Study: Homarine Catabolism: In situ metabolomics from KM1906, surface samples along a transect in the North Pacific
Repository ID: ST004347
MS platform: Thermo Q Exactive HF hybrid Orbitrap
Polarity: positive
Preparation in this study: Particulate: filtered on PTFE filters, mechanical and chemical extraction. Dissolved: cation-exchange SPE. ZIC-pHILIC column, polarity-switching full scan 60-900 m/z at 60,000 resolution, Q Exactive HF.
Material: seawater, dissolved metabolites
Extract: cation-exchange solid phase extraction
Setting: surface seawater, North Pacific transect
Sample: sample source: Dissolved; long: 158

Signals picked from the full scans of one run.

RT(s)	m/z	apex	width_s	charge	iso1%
567	104.108	5.0e4	52	-	-
567	711.071	3.5e4	10	-	-
567	214.943	2.9e4	15	-	-
567	520.356	2.5e4	28	-	-
567	174.113	1.9e4	70	-	-
567	142.080	1.6e4	19	-	-
568	458.847	3.0e4	21	-	-
568	258.818	2.8e4	23	-	-
568	221.938	2.2e4	16	-	-
568	158.981	1.9e4	22	-	-
568	291.831	1.8e4	16	-	-
568	200.860	1.7e4	24	-	-
568	376.898	1.6e4	22	-	-
568	222.950	1.5e4	36	-	-
568	252.145	1.5e4	18	-	-
568	122.060	1.5e4	7	-	-
568	154.087	1.5e4	28	-	-
569	254.824	3.1e4	24	-	-
569	289.176	3.0e4	42	-	-
569	360.181	2.4e4	49	-	-
569	173.916	2.3e4	19	-	-
569	174.994	1.9e4	33	-	-
569	216.940	1.9e4	21	-	-
569	170.129	1.7e4	11	-	-
569	158.097	1.6e4	11	-	-
569	727.934	1.5e4	5	-	-
570	231.875	2.7e4	22	-	-
571	157.097	1.9e4	66	-	-
571	98.061	1.5e4	21	-	-
571	289.249	1.5e4	17	-	-
571	262.144	1.5e4	11	-	-
572	198.863	4.8e4	27	-	-
572	128.144	1.9e4	13	-	-
573	96.922	4.0e4	30	-	-
573	211.108	1.9e4	32	-	-
573	314.780	1.9e4	6	-	-
574	140.904	5.1e4	26	-	-
574	98.985	2.8e4	63	-	-
574	227.294	2.1e4	11	-	-
574	213.094	1.8e4	34	-	-
574	98.919	1.7e4	8	-	-
574	210.930	1.7e4	7	-	-
574	467.910	1.7e4	22	-	-
574	324.217	1.6e4	12	-	-
574	245.187	1.6e4	10	-	-
574	196.865	4.6e4	26	-	-
574	226.108	4.1e4	36	-	-
574	256.821	3.7e4	26	-	-
574	230.065	2.1e4	41	-	-
574	332.186	1.8e4	26	-	-
574	147.998	1.6e4	11	-	-
575	349.995	5.0e4	29	-	-
575	343.155	1.8e4	32	-	-
575	126.067	1.7e4	10	-	-
576	133.061	2.0e4	10	-	-
577	336.862	2.3e4	15	-	-
577	198.918	1.8e4	6	-	-
577	166.087	1.7e4	16	-	-
577	293.039	1.5e4	6	-	-
578	146.001	4.0e4	15	-	-
578	71.050	1.8e4	21	-	-
578	123.972	1.6e4	12	-	-
578	312.230	1.6e4	25	-	-
578	304.176	1.6e4	11	-	-
578	157.170	1.5e4	18	-	-
579	183.102	1.6e4	6	-	-
580	276.896	3.8e4	13	-	-
580	353.937	2.0e4	23	-	-
580	476.858	1.8e4	15	-	-
581	196.976	1.8e4	17	-	-
582	396.396	1.7e4	9	-	-
582	120.941	1.7e4	12	-	-
582	155.950	1.5e4	14	-	-
583	151.062	7.3e4	17	-	-
583	416.374	1.6e4	33	-	-
583	680.482	1.5e4	34	-	-
584	134.081	3.8e4	23	-	-
584	106.075	1.6e4	34	-	-
585	105.034	1.7e4	37	-	-
587	178.108	2.7e4	27	-	-
587	124.100	2.1e4	11	-	-
587	116.053	1.9e4	32	-	-
587	294.877	1.6e4	12	-	-
587	289.249	1.5e4	11	-	-
588	84.058	2.4e4	65	-	-
588	278.995	2.2e4	16	-	-
588	186.197	1.8e4	82	-	-
588	266.101	1.8e4	58	-	-
588	92.071	1.7e4	22	-	-
588	252.026	1.7e4	7	-	-
588	169.086	1.5e4	8	-	-
589	166.975	2.5e4	56	-	-
589	187.145	1.8e4	55	-	-
589	101.080	1.7e4	11	-	-
589	380.859	1.5e4	10	-	-
589	556.843	1.5e4	13	-	-
590	142.997	2.0e4	55	-	-
590	397.917	1.7e4	18	-	-
590	122.082	1.7e4	20	-	-
590	284.295	1.7e4	26	-	-
590	475.894	1.6e4	29	-	-
590	188.027	3.5e4	49	-	-
590	430.025	1.6e4	14	-	-
590	188.129	1.5e4	46	-	-
590	128.107	1.5e4	21	-	-
591	136.047	3.6e4	12	-	-
591	395.920	2.3e4	20	-	-
591	162.907	1.9e4	7	-	-
591	411.057	1.7e4	15	-	-
591	130.134	1.7e4	71	-	-
591	182.048	1.6e4	30	-	-
592	256.059	2.8e4	33	-	-
592	153.077	1.7e4	38	-	-
592	141.984	1.5e4	9	-	-
592	224.071	1.5e4	12	-	-
593	107.967	4.3e4	110	-	-
593	146.118	4.1e4	10	-	-
593	160.134	3.9e4	16	-	-
593	183.161	3.3e4	77	-	-
593	224.113	2.4e4	30	-	-
593	192.058	2.2e4	17	-	-
593	227.291	2.1e4	28	-	-
593	193.050	2.1e4	14	-	-
593	198.128	1.8e4	9	-	-
593	142.080	1.6e4	15	-	-
593	102.067	1.5e4	36	-	-
593	212.165	1.5e4	14	-	-
594	158.118	1.9e4	96	-	-
594	319.055	1.6e4	19	-	-
595	102.056	2.4e4	17	-	-
595	473.898	1.6e4	10	-	-
596	77.039	3.0e4	66	-	-
596	166.054	2.5e4	13	-	-
596	123.117	2.0e4	17	-	-
596	151.097	1.9e4	29	-	-
596	68.050	1.5e4	39	-	-
597	212.033	4.0e4	68	-	-
597	143.045	2.9e4	17	-	-
597	97.051	2.4e4	13	-	-
597	340.349	1.8e4	18	-	-
597	140.144	1.8e4	64	-	-
597	318.028	1.7e4	89	-	-
597	228.123	1.6e4	16	-	-
598	253.029	3.9e4	16	-	-
598	85.052	3.6e4	16	-	-
598	227.294	2.2e4	12	-	-
598	110.061	2.1e4	30	-	-
598	107.086	2.0e4	127	-	-
598	375.888	1.9e4	24	-	-
598	128.107	1.9e4	17	-	-
598	117.139	1.9e4	84	-	-
598	369.135	1.8e4	47	-	-
599	96.056	4.1e4	15	-	-
599	60.058	3.9e4	62	-	-
599	69.046	3.2e4	8	-	-
599	319.001	2.0e4	17	-	-
599	73.040	1.8e4	4	-	-
600	137.057	2.0e4	8	-	-
600	122.072	1.7e4	65	-	-
600	188.092	1.5e4	13	-	-
601	353.936	1.7e4	56	-	-
601	144.081	1.5e4	35	-	-
601	314.887	1.5e4	11	-	-
602	84.081	2.0e4	11	-	-
602	125.082	1.6e4	19	-	-
602	124.100	1.5e4	5	-	-
603	261.121	4.1e4	96	-	-
603	120.056	3.1e4	24	-	-
603	162.985	2.5e4	38	-	-
603	124.041	1.6e4	6	-	-
604	335.979	4.2e4	119	-	-
604	239.026	2.7e4	13	-	-
604	420.333	1.8e4	36	-	-
604	445.166	1.6e4	11	-	-
604	211.097	1.5e4	21	-	-
605	291.069	2.5e4	67	-	-
605	95.019	1.8e4	23	-	-
605	198.950	1.6e4	46	-	-
605	226.036	1.5e4	26	-	-
606	126.067	1.8e4	44	-	-
607	86.097	2.3e4	35	-	-
607	304.249	2.0e4	38	-	-
607	165.068	1.8e4	5	-	-
607	129.957	1.8e4	103	-	-
607	411.057	1.7e4	22	-	-
607	129.103	1.6e4	10	-	-
608	101.108	4.5e4	56	-	-
608	382.131	3.9e4	36	-	-
608	257.037	2.7e4	15	-	-
608	218.139	1.7e4	10	-	-
608	202.144	1.6e4	6	-	-
608	360.852	1.6e4	24	-	-
608	145.097	1.5e4	20	-	-
608	198.128	1.5e4	10	-	-
609	126.053	3.9e4	81	-	-
609	290.035	1.5e4	34	-	-
610	430.025	1.7e4	23	-	-
611	340.349	2.0e4	7	-	-
611	115.087	1.7e4	38	-	-
611	108.045	1.6e4	15	-	-
611	92.071	1.5e4	38	-	-
612	154.050	3.7e4	14	-	-
612	155.107	1.9e4	26	-	-
612	106.053	1.6e4	24	-	-
613	206.072	5.1e4	16	-	-
613	227.291	1.8e4	14	-	-
613	126.075	1.5e4	13	-	-
615	124.051	2.0e4	33	-	-
615	297.974	1.9e4	12	-	-
616	124.041	2.1e4	25	-	-
617	159.065	2.2e4	139	-	-
617	123.117	1.5e4	8	-	-
618	314.147	1.8e4	72	-	-
618	252.025	1.7e4	10	-	-
618	124.100	1.5e4	8	-	-
619	134.081	4.0e4	18	-	-
619	200.968	3.0e4	41	-	-
619	128.107	1.6e4	7	-	-
620	208.935	4.1e4	122	-	-
620	162.076	2.6e4	22	-	-
620	284.295	1.9e4	18	-	-
620	105.034	1.7e4	32	-	-
621	90.056	6.9e4	17	-	-
621	159.077	2.7e4	19	-	-
621	381.298	1.8e4	8	-	-
621	116.053	1.6e4	17	-	-
621	220.926	1.5e4	38	-	-
622	479.865	1.6e4	55	-	-
622	274.937	1.5e4	7	-	-
623	203.103	2.6e4	37	-	-
623	239.128	1.7e4	176	-	-
624	165.068	1.6e4	14	-	-
624	360.324	1.6e4	10	-	-
625	396.395	1.8e4	50	-	-
625	360.151	1.7e4	43	-	-
625	367.073	1.7e4	17	-	-
625	209.013	1.5e4	18	-	-
626	179.064	1.5e4	9	-	-
627	196.976	2.2e4	28	-	-
627	420.333	2.1e4	61	-	-
627	369.135	1.9e4	53	-	-
627	174.994	1.8e4	39	-	-
627	447.347	1.7e4	24	-	-
627	475.894	1.5e4	27	-	-
628	304.176	1.5e4	7	-	-
629	316.189	3.4e4	111	-	-
629	202.934	2.0e4	44	-	-
629	188.948	1.8e4	22	-	-
629	164.971	1.5e4	39	-	-
630	141.955	4.8e4	22	-	-
630	102.055	2.5e4	22	-	-
630	163.937	2.0e4	21	-	-
631	97.017	6.8e4	112	-	-
631	95.019	1.7e4	9	-	-
631	294.877	1.7e4	98	-	-
631	202.180	1.6e4	14	-	-
632	97.065	1.5e4	7	-	-
633	256.166	1.8e4	13	-	-
633	141.984	1.5e4	24	-	-
634	60.058	3.9e4	22	-	-
634	164.030	3.4e4	20	-	-
634	128.107	2.0e4	30	-	-
634	380.859	1.9e4	48	-	-
634	171.102	1.7e4	22	-	-
634	240.065	1.6e4	12	-	-
634	94.046	1.5e4	12	-	-
635	128.144	1.6e4	21	-	-
635	143.011	1.5e4	26	-	-
636	74.061	5.2e4	370	-	-
636	245.021	3.2e4	14	-	-
636	416.848	3.2e4	58	-	-
636	223.038	2.6e4	12	-	-
636	322.868	2.2e4	56	-	-
636	261.144	2.1e4	77	-	-
636	304.248	1.5e4	12	-	-
636	411.057	1.5e4	16	-	-
636	267.003	3.4e4	13	-	-
636	288.290	1.8e4	79	-	-
636	399.110	1.7e4	15	-	-
637	109.077	2.1e4	97	-	-
637	340.349	1.8e4	20	-	-
637	130.134	1.6e4	12	-	-
637	250.129	1.6e4	18	-	-
637	375.117	1.5e4	20	-	-
638	360.852	1.7e4	67	-	-
638	318.896	1.7e4	41	-	-
638	155.107	1.6e4	21	-	-
639	222.950	1.8e4	38	-	-
639	156.150	1.6e4	13	-	-
640	298.909	2.3e4	31	-	-
640	354.940	1.8e4	20	-	-
640	153.091	1.8e4	60	-	-
640	174.113	1.7e4	23	-	-
640	158.986	1.7e4	6	-	-
640	258.917	1.5e4	22	-	-
641	153.077	1.8e4	12	-	-
642	95.019	1.7e4	11	-	-
642	304.900	1.7e4	41	-	-
642	212.165	1.5e4	9	-	-
643	252.145	3.5e4	21	-	-
643	123.117	1.8e4	54	-	-
643	374.854	1.6e4	22	-	-
643	398.914	1.5e4	30	-	-
644	101.080	1.7e4	28	-	-
645	314.887	1.7e4	38	-	-
645	155.118	1.7e4	17	-	-
645	106.053	1.5e4	8	-	-
647	90.092	7.3e4	60	-	-
647	124.042	2.3e4	27	-	-
647	170.154	1.7e4	11	-	-
647	116.127	1.5e4	7	-	-
648	186.953	4.5e4	72	-	-
648	210.930	2.1e4	101	-	-
648	296.918	1.9e4	64	-	-
648	416.374	1.7e4	50	-	-
648	284.295	1.5e4	47	-	-
649	142.086	1.5e4	7	-	-
649	216.067	1.5e4	6	-	-
649	357.881	2.3e4	156	-	-
649	422.870	2.1e4	66	-	-
649	188.948	1.7e4	35	-	-
649	475.894	1.7e4	7	-	-
650	94.046	1.8e4	9	-	-
651	179.064	1.6e4	21	-	-
652	279.976	2.5e4	21	-	-
652	115.087	1.8e4	25	-	-
652	94.042	1.6e4	10	-	-
652	234.071	1.6e4	20	-	-
653	179.074	6.3e4	15	-	-
653	147.074	2.4e4	20	-	-
653	384.359	1.6e4	11	-	-
653	360.181	1.5e4	54	-	-
654	174.994	1.9e4	24	-	-
654	256.166	1.8e4	32	-	-
655	214.004	6.3e4	18	-	-
655	129.041	2.3e4	20	-	-
656	179.056	6.6e4	20	-	-
656	171.074	2.9e4	18	-	-
656	189.985	1.9e4	13	-	-
656	201.038	1.9e4	20	-	-
656	353.267	1.7e4	6	-	-
656	101.060	1.7e4	28	-	-
657	110.072	6.6e4	41	-	-
657	245.113	5.8e4	17	-	-
657	215.038	3.4e4	17	-	-
657	288.060	2.8e4	13	-	-
657	243.002	2.7e4	18	-	-
657	325.033	2.0e4	11	-	-
657	556.843	2.0e4	51	-	-
658	212.040	4.3e4	19	-	-
658	154.025	1.5e4	15	-	-
658	381.298	1.5e4	37	-	-
659	343.055	3.8e4	15	-	-
659	282.995	2.5e4	16	-	-
659	140.127	2.2e4	60	-	-
659	276.978	2.2e4	18	-	-
659	95.019	2.0e4	19	-	-
659	278.012	2.0e4	20	-	-
659	117.139	1.7e4	44	-	-
659	134.019	1.7e4	7	-	-
660	177.030	5.6e4	18	-	-
660	213.074	3.9e4	17	-	-
660	171.051	3.0e4	16	-	-
660	332.985	2.8e4	17	-	-
660	249.013	2.4e4	16	-	-
660	197.097	2.2e4	21	-	-
660	227.294	2.2e4	53	-	-
660	132.066	2.1e4	21	-	-
660	126.066	2.0e4	6	-	-
660	288.290	2.0e4	9	-	-
660	234.134	1.9e4	142	-	-
660	254.101	1.9e4	16	-	-
660	225.087	1.9e4	14	-	-
660	97.065	1.8e4	25	-	-
660	173.005	1.7e4	7	-	-
660	162.076	1.6e4	14	-	-
661	134.101	3.2e4	18	-	-
661	202.180	1.7e4	48	-	-
662	77.039	2.9e4	46	-	-
662	250.047	2.4e4	13	-	-
662	195.029	1.6e4	17	-	-
663	85.052	2.1e4	50	-	-
663	106.052	1.9e4	25	-	-
663	411.057	1.7e4	47	-	-
663	92.071	1.7e4	40	-	-
663	340.349	1.6e4	7	-	-
663	128.107	1.5e4	21	-	-
664	107.061	1.7e4	30	-	-
664	252.046	1.5e4	35	-	-
664	116.127	1.5e4	10	-	-
665	218.045	2.7e4	15	-	-
665	108.081	2.0e4	41	-	-
665	122.072	1.8e4	26	-	-
666	151.062	6.1e4	16	-	-
666	230.917	3.8e4	21	-	-
666	129.066	2.6e4	18	-	-
666	179.064	1.9e4	51	-	-
668	164.971	1.6e4	16	-	-
669	60.058	4.5e4	52	-	-
669	169.122	2.0e4	70	-	-
